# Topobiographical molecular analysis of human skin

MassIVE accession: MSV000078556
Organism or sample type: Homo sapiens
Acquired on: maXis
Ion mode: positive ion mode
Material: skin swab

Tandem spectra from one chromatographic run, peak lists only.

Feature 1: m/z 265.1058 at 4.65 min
peak m/z intensité
1 120.0854 25
2 121.0634 21
3 123.0402 23
4 135.0779 29
5 140.0655 23
6 185.0060 58
7 203.0172 26
8 221.0302 48
9 224.1143 21
10 229.0863 100
11 247.1678 22
12 257.0670 46
13 263.1090 32
14 263.1553 32

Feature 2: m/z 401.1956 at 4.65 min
peak m/z intensité
1 101.0570 21
2 105.0700 20
3 109.0982 21
4 132.0448 21
5 164.0532 22
6 183.1006 33
7 195.1361 34
8 201.1099 100
9 227.1276 46
10 265.1177 57
11 361.1491 21
12 368.2338 26
13 379.1989 23
14 399.2356 54

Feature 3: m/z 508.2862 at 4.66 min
peak m/z intensité
1 101.0580 11
2 107.0869 6
3 111.0426 20
4 129.0540 9
5 151.1091 6
6 201.1119 13
7 202.1127 7
8 273.1677 100
9 274.1701 16
10 401.2143 78
11 402.2204 21
12 473.2721 71
13 474.2723 18
14 491.2853 16

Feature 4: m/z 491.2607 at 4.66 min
peak m/z intensité
1 101.0563 8
2 111.0434 23
3 121.0634 7
4 125.0936 8
5 129.0496 7
6 183.1003 7
7 201.1126 17
8 273.1678 100
9 274.1688 25
10 401.2155 79
11 402.2167 27
12 473.2699 36
13 474.2806 11
14 489.2425 10

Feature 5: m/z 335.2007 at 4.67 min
peak m/z intensité
1 149.0565 100
2 150.0597 64
3 153.0842 47
4 171.1334 45
5 172.0527 49
6 190.1059 49
7 197.1101 51
8 203.1202 47
9 231.1270 49
10 248.1377 43
11 262.2346 45
12 304.1305 49
13 313.1945 47
14 316.2691 53

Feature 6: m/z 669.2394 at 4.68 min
peak m/z intensité
1 135.1216 44
2 139.0062 43
3 146.1033 65
4 169.0969 100
5 191.1022 57
6 193.1178 49
7 224.1231 46
8 365.1251 54
9 429.2483 65
10 489.2707 49
11 527.3212 44
12 528.2498 48
13 666.3574 54
14 667.2917 57

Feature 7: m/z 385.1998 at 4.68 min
peak m/z intensité
1 105.0313 86
2 109.0961 93
3 123.0843 89
4 127.1135 93
5 133.1001 82
6 153.0956 93
7 197.1101 89
8 201.1726 89
9 209.1505 86
10 292.1231 86
11 301.1629 86
12 332.2288 93
13 344.1955 86
14 367.1909 100

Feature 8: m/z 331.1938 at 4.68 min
peak m/z intensité
1 105.0304 37
2 123.1152 15
3 128.8815 8
4 149.0579 100
5 150.0589 15
6 165.1270 11
7 168.0523 8
8 171.1011 24
9 189.1057 19
10 209.0509 8
11 279.1940 21
12 293.2047 8
13 295.2214 9
14 310.1374 10

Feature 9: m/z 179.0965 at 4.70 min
peak m/z intensité
1 97.9914 17
2 103.0541 13
3 105.0322 22
4 115.0522 26
5 117.0691 22
6 123.0415 86
7 145.0479 12
8 147.0614 12
9 158.0711 12
10 161.0942 100
11 162.0974 26
12 164.0838 14
13 166.0737 12
14 177.0881 28

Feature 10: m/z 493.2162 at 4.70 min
peak m/z intensité
1 111.0045 57
2 125.0931 74
3 134.0307 63
4 161.0960 72
5 214.1555 63
6 289.2150 59
7 295.1861 85
8 301.1527 57
9 399.1770 59
10 429.1373 61
11 459.2780 80
12 490.2899 78
13 491.2561 100
14 491.2922 76

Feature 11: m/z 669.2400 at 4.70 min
peak m/z intensité
1 121.0635 67
2 125.0931 57
3 167.0770 69
4 169.0974 100
5 185.1334 74
6 228.1354 57
7 316.1559 57
8 348.1945 59
9 431.0257 48
10 460.2115 48
11 577.0107 48
12 667.2527 52
13 667.3302 67
14 667.3646 88

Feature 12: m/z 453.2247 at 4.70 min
peak m/z intensité
1 123.0777 31
2 138.1310 28
3 161.0941 36
4 163.1099 46
5 223.1272 29
6 227.1256 100
7 233.0686 31
8 251.1125 30
9 273.1475 30
10 351.2131 69
11 435.3310 36
12 451.2001 36
13 451.2315 71
14 451.2646 53

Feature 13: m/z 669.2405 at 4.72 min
peak m/z intensité
1 105.0721 69
2 131.0841 98
3 154.0846 43
4 163.0388 43
5 203.0863 42
6 227.0436 42
7 233.1657 45
8 288.2910 54
9 345.1283 100
10 365.1320 51
11 369.1486 51
12 557.5680 43
13 665.4326 85
14 667.2435 45

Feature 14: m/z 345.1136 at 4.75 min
peak m/z intensité
1 91.0540 6
2 105.0318 49
3 106.0337 6
4 114.0732 5
5 135.0777 5
6 163.0728 100
7 164.0741 20
8 177.0876 25
9 178.0911 5
10 201.1078 6
11 211.1692 5
12 240.2293 12
13 287.0921 6
14 288.1104 6

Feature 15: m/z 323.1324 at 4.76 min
peak m/z intensité
1 105.0320 33
2 106.0342 3
3 123.0410 4
4 177.0894 100
5 178.0923 11
6 179.0955 6
7 195.0974 4
8 201.1097 22
9 261.1862 5
10 285.2827 4
11 289.1716 3
12 321.1658 4

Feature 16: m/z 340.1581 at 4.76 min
peak m/z intensité
1 105.0319 28
2 123.0416 7
3 163.0724 31
4 177.0895 100
5 178.0911 14
6 195.1008 7
7 201.1106 15
8 202.1089 4
9 207.1393 3
10 240.2301 4
11 338.1050 19

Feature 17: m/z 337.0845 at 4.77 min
peak m/z intensité
1 99.0808 17
2 105.0325 17
3 107.0869 19
4 133.1001 27
5 147.1144 29
6 153.0203 17
7 177.0887 100
8 208.1034 17
9 211.9875 17
10 223.1261 16
11 258.1042 19
12 261.2246 25
13 330.1340 20
14 335.2161 52

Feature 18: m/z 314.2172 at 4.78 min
peak m/z intensité
1 105.0325 28
2 122.1047 11
3 123.0711 7
4 149.0586 100
5 150.0607 12
6 162.1312 7
7 177.0886 10
8 225.1094 8
9 257.0321 7
10 278.2194 7
11 279.1889 15
12 280.1995 9
13 288.0900 7
14 297.1461 9

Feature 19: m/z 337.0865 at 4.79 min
peak m/z intensité
1 109.0960 11
2 133.1023 13
3 143.0874 11
4 165.0912 12
5 168.1451 13
6 189.0902 12
7 207.1751 12
8 220.0993 13
9 243.0962 12
10 243.1768 11
11 283.0771 13
12 297.0641 11
13 335.1573 11
14 335.2177 100

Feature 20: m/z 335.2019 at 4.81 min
peak m/z intensité
1 127.1090 33
2 133.1023 27
3 135.0776 27
4 149.0565 99
5 150.0609 100
6 153.0965 38
7 219.7661 27
8 223.0927 28
9 258.0945 28
10 279.2699 33
11 292.1604 29
12 317.2092 41
13 333.1719 44
14 333.2010 80

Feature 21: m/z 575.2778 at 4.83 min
peak m/z intensité
1 213.1106 27
2 227.1247 40
3 261.1047 64
4 335.2185 28
5 337.1030 68
6 365.1342 40
7 383.2034 50
8 387.1994 59
9 401.2145 75
10 402.2124 34
11 521.2747 24
12 539.2800 65
13 557.2913 100
14 558.2971 50

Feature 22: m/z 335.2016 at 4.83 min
peak m/z intensité
1 105.0272 34
2 106.0382 37
3 107.0857 36
4 119.0831 36
5 149.0579 51
6 150.0608 34
7 155.1005 37
8 176.0658 40
9 184.0717 51
10 227.1124 44
11 238.1219 39
12 245.1931 36
13 333.1649 44
14 333.2017 100

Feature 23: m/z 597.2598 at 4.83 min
peak m/z intensité
1 93.0715 20
2 97.1018 21
3 242.2074 21
4 278.1846 21
5 288.2889 22
6 300.2044 22
7 307.1892 22
8 313.2718 20
9 328.1861 21
10 345.1552 21
11 453.2388 21
12 465.3050 24
13 579.3522 21
14 595.3431 100

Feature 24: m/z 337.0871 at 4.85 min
peak m/z intensité
1 111.0463 30
2 113.0541 23
3 125.0930 23
4 133.0990 48
5 155.1030 26
6 233.0139 26
7 247.1615 26
8 268.1334 30
9 295.1314 25
10 301.2285 29
11 315.1609 27
12 326.1615 24
13 335.1854 40
14 335.2195 100

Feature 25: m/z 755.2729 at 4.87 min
peak m/z intensité
1 105.0666 32
2 131.0839 33
3 170.1076 34
4 195.1161 100
5 253.1615 37
6 365.1261 26
7 444.1074 29
8 455.1966 32
9 474.7967 26
10 553.2198 25
11 695.2842 30
12 752.3411 31
13 752.4142 34
14 753.4006 27

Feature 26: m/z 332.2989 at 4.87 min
peak m/z intensité
1 98.1016 5
2 105.0318 18
3 125.0219 5
4 149.0574 100
5 150.0623 10
6 153.0228 5
7 156.0950 6
8 178.0925 5
9 233.2294 8
10 237.1810 6
11 271.2744 6
12 277.2084 7
13 279.2332 17
14 315.2117 5

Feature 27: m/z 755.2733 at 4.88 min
peak m/z intensité
1 105.0680 60
2 117.0654 68
3 132.0836 55
4 149.0984 50
5 167.0871 62
6 209.1602 53
7 255.1359 70
8 315.1539 58
9 335.1598 57
10 395.1827 65
11 411.2032 62
12 417.2264 82
13 614.2874 100
14 695.2869 57

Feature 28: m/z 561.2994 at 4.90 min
peak m/z intensité
1 213.1101 30
2 227.1264 39
3 355.2076 52
4 356.2104 20
5 369.2256 30
6 373.2221 78
7 383.2021 21
8 387.2340 57
9 401.2153 72
10 415.2308 26
11 525.3023 41
12 526.3039 20
13 543.3138 100
14 544.3199 25

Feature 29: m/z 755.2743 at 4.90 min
peak m/z intensité
1 105.0667 60
2 131.0838 93
3 145.0982 65
4 157.1027 61
5 167.0847 67
6 195.1161 100
7 227.1293 74
8 276.1392 58
9 313.1792 72
10 365.1293 60
11 433.2203 65
12 515.2090 88
13 695.2806 65
14 753.4238 65

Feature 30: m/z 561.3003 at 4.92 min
peak m/z intensité
1 125.0941 27
2 213.1079 32
3 227.1244 45
4 355.2081 27
5 373.2179 90
6 374.2229 23
7 387.2369 38
8 401.2138 56
9 402.2180 25
10 415.2304 30
11 525.3016 55
12 543.3130 100
13 544.3166 29
14 545.3179 23

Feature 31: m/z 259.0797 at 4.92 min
peak m/z intensité
1 136.9698 50
2 152.1117 54
3 155.1006 54
4 163.0743 52
5 165.0147 48
6 205.1200 54
7 208.1465 59
8 214.1263 48
9 217.0836 48
10 219.1125 100
11 225.1453 72
12 237.1137 54
13 239.1509 48
14 251.1219 48

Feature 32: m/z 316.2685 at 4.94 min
peak m/z intensité
1 96.0877 6
2 105.0317 19
3 123.0798 8
4 141.0886 6
5 149.0578 100
6 150.0613 22
7 163.0779 7
8 165.1255 5
9 171.0993 8
10 189.1099 10
11 280.2586 24
12 298.2695 30
13 299.2706 5
14 300.2652 6

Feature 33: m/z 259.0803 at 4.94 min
peak m/z intensité
1 97.1007 45
2 141.0864 34
3 148.0829 34
4 160.1097 39
5 164.0776 35
6 167.0563 52
7 188.9890 34
8 192.0102 37
9 201.1640 31
10 207.1350 34
11 211.2048 100
12 216.9399 35
13 257.2498 53

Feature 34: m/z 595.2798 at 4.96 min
peak m/z intensité
1 123.1151 35
2 189.1065 33
3 241.1101 37
4 283.0890 32
5 295.2080 32
6 304.1685 42
7 337.1029 44
8 365.1348 44
9 425.2208 35
10 439.6952 33
11 557.3156 39
12 561.3723 37
13 592.3469 60
14 593.3333 100

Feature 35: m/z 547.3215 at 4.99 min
peak m/z intensité
1 125.0953 9
2 217.1408 17
3 227.1255 11
4 245.1354 15
5 285.2068 10
6 337.1035 15
7 359.2406 51
8 369.2267 20
9 370.2269 13
10 387.2355 100
11 388.2383 24
12 511.3228 18
13 529.3358 56
14 530.3346 19

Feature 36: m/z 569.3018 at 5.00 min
peak m/z intensité
1 105.0414 36
2 121.1063 38
3 137.9767 36
4 145.0995 40
5 173.1306 56
6 175.1121 40
7 227.1294 50
8 329.1339 37
9 343.2296 51
10 383.2045 37
11 397.2218 47
12 517.3073 38
13 567.3005 100
14 567.3318 44

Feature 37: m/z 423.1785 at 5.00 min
peak m/z intensité
1 99.0471 66
2 109.0981 64
3 180.0679 53
4 198.0462 51
5 207.1293 51
6 211.1343 74
7 213.1846 55
8 226.1486 51
9 247.0926 53
10 253.1453 51
11 261.1024 74
12 349.2003 55
13 385.2661 55
14 421.2593 100

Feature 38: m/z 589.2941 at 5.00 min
peak m/z intensité
1 125.0941 16
2 213.1096 33
3 227.1258 75
4 383.2050 77
5 397.2197 23
6 401.2161 100
7 402.2154 27
8 415.2302 75
9 416.2320 18
10 535.2919 27
11 553.2981 60
12 554.2986 35
13 571.3098 69
14 572.3110 29

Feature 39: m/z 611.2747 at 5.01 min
peak m/z intensité
1 149.0969 38
2 168.0780 36
3 213.1294 36
4 265.1756 38
5 267.1517 75
6 286.1056 38
7 313.1942 42
8 343.1633 39
9 354.2376 38
10 365.1267 42
11 371.1789 42
12 375.2058 38
13 386.1328 38
14 609.3106 100

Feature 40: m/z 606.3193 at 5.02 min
peak m/z intensité
1 125.0919 35
2 227.1229 73
3 337.1051 23
4 365.1336 20
5 366.1361 22
6 383.2070 39
7 397.2129 23
8 401.2118 100
9 402.2183 24
10 415.2284 82
11 553.2963 27
12 554.3077 36
13 571.3077 57
14 572.3098 30

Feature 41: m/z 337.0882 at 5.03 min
peak m/z intensité
1 135.1100 36
2 139.9901 39
3 163.0768 39
4 212.0424 38
5 215.0232 38
6 218.1011 41
7 261.1570 43
8 263.1819 38
9 269.1729 38
10 295.1893 41
11 300.1906 38
12 321.1896 46
13 335.1837 61
14 335.2184 100

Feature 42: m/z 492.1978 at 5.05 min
peak m/z intensité
1 105.0323 34
2 117.0895 50
3 149.0208 21
4 149.0580 100
5 193.0835 51
6 207.0654 12
7 211.0947 10
8 212.0947 13
9 265.1009 11
10 265.1370 10
11 320.1323 11
12 341.1009 54
13 342.1023 11
14 459.3102 11

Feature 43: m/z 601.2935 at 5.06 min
peak m/z intensité
1 123.0796 25
2 125.0957 21
3 171.0993 15
4 227.1268 55
5 261.1081 21
6 365.1347 31
7 366.1349 16
8 397.2211 26
9 413.2147 82
10 414.2190 28
11 415.2299 52
12 417.2333 15
13 583.3094 100
14 584.3116 41

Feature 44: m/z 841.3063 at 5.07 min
peak m/z intensité
1 117.0667 55
2 173.1367 34
3 177.0539 36
4 195.1157 50
5 221.1321 100
6 225.0736 33
7 279.1744 82
8 297.1842 38
9 339.1880 44
10 343.1599 38
11 481.2177 69
12 528.8226 34
13 541.2392 37
14 542.2404 34

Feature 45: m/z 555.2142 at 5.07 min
peak m/z intensité
1 93.0658 48
2 174.1322 57
3 209.1515 49
4 225.1422 46
5 245.1330 48
6 317.1759 42
7 496.2238 42
8 503.3380 49
9 519.3230 49
10 535.3230 51
11 537.3397 45
12 553.2113 45
13 553.2993 68
14 553.3354 100

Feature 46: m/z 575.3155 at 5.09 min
peak m/z intensité
1 125.0942 12
2 227.1260 47
3 245.1355 30
4 261.1083 10
5 337.1028 25
6 365.1336 10
7 369.2260 43
8 387.2353 100
9 388.2370 24
10 415.2313 53
11 416.2326 11
12 539.3185 45
13 557.3293 85
14 558.3295 31

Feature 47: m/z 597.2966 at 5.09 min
peak m/z intensité
1 107.0828 26
2 117.0653 12
3 133.0932 13
4 193.1118 12
5 337.1531 19
6 389.2361 14
7 413.2092 19
8 529.3932 14
9 545.3737 17
10 559.3264 12
11 561.3293 18
12 561.3796 15
13 594.3798 22
14 595.3465 100

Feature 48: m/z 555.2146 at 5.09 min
peak m/z intensité
1 94.0704 41
2 117.0670 100
3 135.0753 44
4 179.1313 41
5 227.1231 62
6 235.1683 54
7 261.1443 46
8 369.2269 57
9 399.2381 44
10 523.3432 47
11 535.3152 49
12 538.3398 51
13 552.3252 46
14 553.3552 50

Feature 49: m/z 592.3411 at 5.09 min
peak m/z intensité
1 125.0931 26
2 227.1256 61
3 245.1357 23
4 369.2271 58
5 387.2354 100
6 388.2392 17
7 397.2290 17
8 415.2284 78
9 416.2328 24
10 539.3181 46
11 540.3192 18
12 557.3291 83
13 558.3353 49
14 575.3400 27

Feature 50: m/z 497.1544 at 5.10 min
peak m/z intensité
1 95.0873 29
2 99.0432 40
3 122.1025 38
4 235.1431 32
5 261.1089 100
6 262.1076 34
7 277.1808 32
8 295.1838 71
9 445.3311 30
10 447.3183 41
11 449.2689 32
12 459.3161 30
13 465.2793 42
14 495.2843 37

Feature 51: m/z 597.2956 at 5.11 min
peak m/z intensité
1 107.0837 34
2 133.1000 30
3 147.1168 20
4 149.0960 22
5 227.1240 26
6 261.0992 20
7 361.2018 24
8 381.2262 26
9 408.0800 24
10 409.2173 32
11 559.3478 28
12 561.3527 22
13 563.3774 23
14 595.3384 100

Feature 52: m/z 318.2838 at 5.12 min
peak m/z intensité
1 106.0847 8
2 119.0809 5
3 131.0820 6
4 149.0580 9
5 150.0616 11
6 177.0855 8
7 265.2622 7
8 278.1547 6
9 280.2329 7
10 282.2770 41
11 283.2796 9
12 300.2864 51
13 301.2902 18
14 316.3179 100

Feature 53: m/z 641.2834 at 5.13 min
peak m/z intensité
1 111.0422 26
2 177.0882 25
3 183.1046 48
4 201.1067 32
5 225.1511 27
6 239.1243 26
7 249.1470 25
8 251.0430 25
9 275.1685 25
10 321.1849 31
11 413.2086 26
12 547.3104 39
13 585.4173 28
14 639.3334 100

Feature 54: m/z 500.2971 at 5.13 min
peak m/z intensité
1 125.0985 11
2 159.1125 22
3 195.1415 14
4 209.1112 12
5 233.0850 11
6 261.1044 26
7 291.1621 12
8 295.1893 31
9 361.2357 12
10 400.6875 12
11 461.2157 15
12 463.3024 14
13 497.1743 100
14 498.1770 94

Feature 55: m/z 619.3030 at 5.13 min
peak m/z intensité
1 101.0563 25
2 111.0428 25
3 201.1098 50
4 227.1234 15
5 273.1672 47
6 274.1698 18
7 401.2165 63
8 429.2452 30
9 473.2753 18
10 529.2691 15
11 599.3398 16
12 601.3198 100
13 602.3242 41
14 603.3235 19

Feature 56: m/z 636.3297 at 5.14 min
peak m/z intensité
1 101.0595 24
2 111.0428 32
3 129.0536 24
4 201.1101 79
5 273.1669 58
6 401.2148 61
7 473.2641 27
8 529.2633 22
9 601.3206 100
10 602.3221 48
11 603.3322 20
12 619.3246 23
13 620.3240 25
14 634.3750 29

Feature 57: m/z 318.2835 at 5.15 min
peak m/z intensité
1 105.0312 8
2 106.0320 10
3 109.1022 6
4 149.0563 13
5 165.0452 7
6 178.1162 6
7 236.1501 6
8 270.2769 7
9 282.2745 24
10 283.2845 12
11 298.6906 6
12 300.2867 19
13 309.0982 6
14 316.3187 100

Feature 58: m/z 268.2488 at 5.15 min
peak m/z intensité
1 105.0312 71
2 113.0582 53
3 113.0920 58
4 125.0949 100
5 155.1054 68
6 159.1150 95
7 163.0691 55
8 169.0434 97
9 169.9831 55
10 178.9982 58
11 231.1661 55
12 249.1219 55
13 263.0648 61
14 266.2289 61

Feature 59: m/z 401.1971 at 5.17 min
peak m/z intensité
1 101.0575 26
2 102.0674 4
3 111.0416 32
4 112.0477 5
5 129.0520 11
6 183.1002 22
7 201.1100 100
8 202.1109 17
9 219.1134 5
10 228.0722 4
11 255.1541 18
12 273.1681 42
13 274.1718 6
14 399.3075 6

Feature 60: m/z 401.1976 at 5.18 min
peak m/z intensité
1 101.0585 18
2 109.0998 4
3 111.0430 23
4 129.0523 12
5 183.0990 14
6 201.1099 100
7 202.1155 11
8 203.1147 4
9 255.1569 15
10 273.1684 37
11 274.1732 6

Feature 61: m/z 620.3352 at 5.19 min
peak m/z intensité
1 125.0925 20
2 153.0888 19
3 171.0984 12
4 227.1257 62
5 397.2194 49
6 398.2298 13
7 415.2300 100
8 416.2331 31
9 567.3138 34
10 568.3192 21
11 585.3250 72
12 586.3262 17
13 587.3254 17
14 603.3371 17

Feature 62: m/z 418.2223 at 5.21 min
peak m/z intensité
1 111.0407 5
2 201.1124 6
3 273.1658 4
4 401.2151 100
5 402.2178 23
6 403.2130 4
7 416.2168 5

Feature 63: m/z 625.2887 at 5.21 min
peak m/z intensité
1 104.0697 39
2 137.1326 58
3 156.9705 44
4 235.1308 36
5 237.0370 38
6 337.0987 100
7 338.1068 38
8 389.2262 69
9 435.2541 38
10 439.6869 42
11 455.2302 39
12 611.3790 43
13 611.4360 43
14 623.3237 56

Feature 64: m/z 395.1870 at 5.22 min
peak m/z intensité
1 105.0318 20
2 111.0423 7
3 123.0417 4
4 177.0892 100
5 178.0929 12
6 201.1105 9
7 273.1682 14
8 274.1705 5
9 377.1924 6

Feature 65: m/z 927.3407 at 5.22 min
peak m/z intensité
1 91.0541 28
2 95.0847 33
3 147.0757 36
4 166.0787 32
5 248.1501 28
6 365.2085 33
7 453.9524 34
8 507.2324 54
9 531.3616 34
10 567.2502 43
11 627.2850 41
12 677.9685 30
13 923.0112 100
14 924.0150 30

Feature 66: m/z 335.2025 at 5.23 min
peak m/z intensité
1 121.1049 25
2 140.1242 24
3 149.0568 100
4 150.1295 25
5 157.0203 23
6 159.1200 23
7 193.1276 24
8 203.1371 21
9 215.1748 23
10 249.1031 38
11 275.0742 38
12 292.0244 24
13 324.6622 29
14 333.2047 29

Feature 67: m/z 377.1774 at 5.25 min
peak m/z intensité
1 105.0318 49
2 111.0420 6
3 137.0921 6
4 153.1235 4
5 177.0892 100
6 183.0959 20
7 184.0986 5
8 185.0088 4
9 191.1729 8
10 195.1009 6
11 201.1125 5
12 255.1554 6
13 269.0652 4
14 357.2496 4

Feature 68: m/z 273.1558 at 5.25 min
peak m/z intensité
1 99.0411 14
2 101.0584 10
3 102.0574 7
4 111.0422 95
5 129.0520 100
6 130.0532 10
7 137.1326 7
8 146.1297 9
9 183.1000 37
10 184.1013 6
11 198.0574 7
12 201.1090 55
13 202.1102 17
14 271.1498 7

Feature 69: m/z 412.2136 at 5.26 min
peak m/z intensité
1 105.0317 18
2 177.0894 100
3 178.0923 11
4 201.1104 7
5 273.1670 11
6 377.1929 7

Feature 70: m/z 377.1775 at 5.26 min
peak m/z intensité
1 105.0319 100
2 111.0400 35
3 123.0439 40
4 143.1100 25
5 177.0898 85
6 178.0976 25
7 183.0978 38
8 191.1754 36
9 201.1217 25
10 201.1504 27
11 209.1175 25
12 213.1050 36
13 255.1572 30
14 317.1581 28

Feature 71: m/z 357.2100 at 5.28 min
peak m/z intensité
1 105.0332 25
2 107.0837 8
3 109.0296 8
4 121.0284 8
5 123.0772 8
6 145.0166 9
7 150.9979 9
8 157.0826 17
9 163.0735 100
10 179.0698 8
11 219.2124 8
12 221.9644 8
13 341.2252 8
14 355.2864 16

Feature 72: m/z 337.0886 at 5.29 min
peak m/z intensité
1 105.0659 10
2 107.0848 13
3 137.0558 11
4 171.1073 10
5 195.1026 9
6 201.1894 9
7 232.1254 13
8 241.0330 11
9 256.9204 11
10 303.8080 10
11 306.0925 10
12 317.1333 10
13 335.1814 20
14 335.2174 100

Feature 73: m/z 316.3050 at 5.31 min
peak m/z intensité
1 105.0323 18
2 106.0845 14
3 149.0570 100
4 150.0606 5
5 177.0881 6
6 209.1543 6
7 255.2289 13
8 256.2388 5
9 277.1012 4

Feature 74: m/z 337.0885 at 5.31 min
peak m/z intensité
1 106.0320 19
2 121.0590 16
3 145.0976 16
4 159.1125 22
5 161.1251 14
6 163.0716 16
7 234.1136 17
8 237.0676 16
9 273.1801 15
10 294.1517 16
11 299.0652 15
12 299.2027 16
13 320.2139 16
14 335.2178 100

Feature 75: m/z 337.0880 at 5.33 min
peak m/z intensité
1 95.0827 7
2 101.0576 6
3 135.1135 6
4 139.1093 12
5 150.0612 6
6 208.1234 6
7 240.0955 6
8 257.2105 6
9 257.9795 10
10 261.2213 6
11 277.2150 6
12 281.2436 10
13 335.1755 10
14 335.2171 100

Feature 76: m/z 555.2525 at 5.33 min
peak m/z intensité
1 94.0773 54
2 104.8500 59
3 122.0300 54
4 149.0901 63
5 223.1330 54
6 227.1254 85
7 227.1693 57
8 259.0856 80
9 291.2266 59
10 351.1648 67
11 441.2892 70
12 519.3633 70
13 537.3376 63
14 553.3284 100

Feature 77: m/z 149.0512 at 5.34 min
peak m/z intensité
1 105.0314 100
2 106.0340 13
3 130.0011 9
4 140.9538 9

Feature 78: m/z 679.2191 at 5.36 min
peak m/z intensité
1 149.0568 10
2 149.0934 9
3 163.1097 9
4 197.1350 11
5 240.1632 7
6 291.1891 9
7 295.2012 7
8 337.1022 57
9 338.1047 25
10 365.1324 100
11 366.1377 23
12 367.1400 16
13 491.7758 7
14 519.7767 7

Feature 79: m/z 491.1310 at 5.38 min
peak m/z intensité
1 105.0319 10
2 149.0577 15
3 334.0947 100
4 335.0966 7
5 371.0776 7
6 475.1035 11
7 476.1069 4

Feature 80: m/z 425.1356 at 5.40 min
peak m/z intensité
1 153.0226 53
2 193.0833 45
3 259.2007 45
4 266.1348 55
5 273.1624 51
6 291.0239 100
7 292.0312 66
8 293.2147 47
9 311.0832 49
10 312.2063 53
11 393.1852 70
12 400.0725 47
13 410.2957 53
14 423.2704 49

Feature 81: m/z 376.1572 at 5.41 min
peak m/z intensité
1 105.0320 17
2 149.0579 100
3 150.0602 12

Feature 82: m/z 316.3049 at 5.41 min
peak m/z intensité
1 105.0322 21
2 106.0355 3
3 149.0580 100
4 150.0606 12

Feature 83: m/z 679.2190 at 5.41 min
peak m/z intensité
1 92.0577 3
2 107.0807 6
3 125.0952 6
4 133.1115 3
5 337.1021 49
6 338.1082 17
7 365.1328 100
8 365.2358 4
9 366.1366 31
10 367.1343 6
11 381.1329 5
12 447.2945 4
13 676.3849 5
14 677.4356 4

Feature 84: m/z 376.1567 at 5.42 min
peak m/z intensité
1 105.0319 16
2 149.0584 100
3 150.0608 14
4 313.2050 4
5 337.1072 4

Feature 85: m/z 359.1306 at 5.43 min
peak m/z intensité
1 105.0310 32
2 106.0334 6
3 129.0666 5
4 149.0578 51
5 150.0616 7
6 163.0733 100
7 164.0773 12
8 199.1109 4
9 213.1237 4
10 218.0835 4
11 229.1363 4
12 229.1694 4
13 310.6978 4
14 357.1981 6

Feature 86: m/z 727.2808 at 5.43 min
peak m/z intensité
1 95.0878 38
2 119.0831 36
3 123.0777 28
4 130.0714 36
5 143.0831 35
6 155.0807 30
7 225.1623 71
8 285.1851 46
9 337.1002 100
10 405.2152 30
11 411.2360 31
12 412.2385 32
13 547.2501 27
14 724.4092 30

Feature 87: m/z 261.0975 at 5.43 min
peak m/z intensité
1 103.0399 57
2 105.0740 60
3 109.0587 53
4 127.0687 53
5 143.1042 95
6 151.1104 60
7 161.1277 55
8 179.1819 55
9 183.0992 65
10 219.1683 55
11 225.1780 62
12 245.2245 100
13 248.0938 57
14 251.1375 55

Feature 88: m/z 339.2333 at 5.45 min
peak m/z intensité
1 337.1031 100

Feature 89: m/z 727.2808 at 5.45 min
peak m/z intensité
1 95.0814 48
2 105.0679 46
3 129.0658 54
4 131.0827 38
5 143.0838 39
6 155.0836 39
7 169.0959 39
8 197.1306 53
9 225.1612 100
10 337.0947 51
11 411.2322 99
12 412.2303 39
13 647.3111 44
14 725.3939 77

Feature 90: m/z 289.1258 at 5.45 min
peak m/z intensité
1 113.0582 71
2 143.0791 77
3 151.1078 71
4 171.1021 71
5 191.1021 77
6 200.0405 84
7 201.1115 71
8 203.0209 84
9 217.1888 77
10 228.9737 71
11 245.1121 77
12 247.8651 74
13 261.1441 81
14 287.1671 100

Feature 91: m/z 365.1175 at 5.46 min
peak m/z intensité
1 116.0542 87
2 125.0996 83
3 164.0861 80
4 173.1339 80
5 176.1527 87
6 212.0452 80
7 219.1681 90
8 232.0919 90
9 235.7469 83
10 243.0984 87
11 274.1272 93
12 312.1922 87
13 331.1857 93
14 356.2085 100
